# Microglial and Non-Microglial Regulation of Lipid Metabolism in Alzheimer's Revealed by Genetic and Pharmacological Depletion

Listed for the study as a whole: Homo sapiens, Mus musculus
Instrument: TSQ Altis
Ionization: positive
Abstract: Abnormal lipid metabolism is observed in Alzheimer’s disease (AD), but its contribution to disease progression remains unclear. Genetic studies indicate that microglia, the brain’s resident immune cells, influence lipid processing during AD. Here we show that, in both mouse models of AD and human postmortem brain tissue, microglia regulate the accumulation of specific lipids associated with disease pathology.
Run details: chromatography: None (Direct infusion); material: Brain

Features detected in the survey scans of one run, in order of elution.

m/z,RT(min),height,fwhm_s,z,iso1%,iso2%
597.3,0.06,4.0e5,7,-,-,-
585.4,0.06,3.4e5,3,-,-,-
748.1,0.07,4.4e5,5,-,-,-
728.6,0.09,4.3e5,4,-,-,-
553.4,0.09,4.2e5,4,-,-,-
686.0,0.12,4.5e5,10,-,-,-
619.8,0.12,3.8e5,10,-,-,-
553.8,0.12,3.5e5,6,-,-,-
990.1,0.12,3.5e5,5,-,-,-
649.0,0.13,3.9e5,4,-,-,-
697.1,0.13,3.6e5,4,-,-,-
644.8,0.13,6.0e5,4,-,-,-
616.6,0.14,4.6e5,8,-,-,-
541.7,0.14,4.4e5,3,-,-,-
577.0,0.15,3.5e5,7,-,-,-
661.1,0.16,4.3e5,3,-,-,-
554.8,0.17,4.6e5,10,-,-,-
829.1,0.17,3.9e5,7,-,-,-
616.2,0.18,4.5e5,15,-,-,-
655.4,0.18,3.7e5,7,-,-,-
752.2,0.18,4.9e5,6,-,-,-
717.4,0.18,4.6e5,23,-,-,-
858.6,0.18,3.5e5,6,-,-,-
698.0,0.19,4.1e5,12,-,-,-
606.0,0.21,7.5e5,6,-,-,-
518.6,0.21,3.6e5,8,-,-,-
716.1,0.21,3.6e5,9,-,-,-
639.4,0.22,6.2e5,3,1,54,-
592.9,0.22,5.1e5,5,-,-,-
719.5,0.22,4.1e5,8,-,-,-
991.4,0.22,4.0e5,8,-,-,-
837.9,0.22,3.8e5,4,-,-,-
898.8,0.22,3.8e5,5,-,-,-
731.1,0.22,3.6e5,7,-,-,-
976.8,0.22,3.6e5,5,-,-,-
595.3,0.23,1.5e6,3,-,-,-
881.4,0.23,6.1e5,5,-,-,-
850.6,0.23,5.1e5,7,-,-,-
650.1,0.23,4.8e5,6,-,-,-
598.0,0.23,4.7e5,7,-,-,-
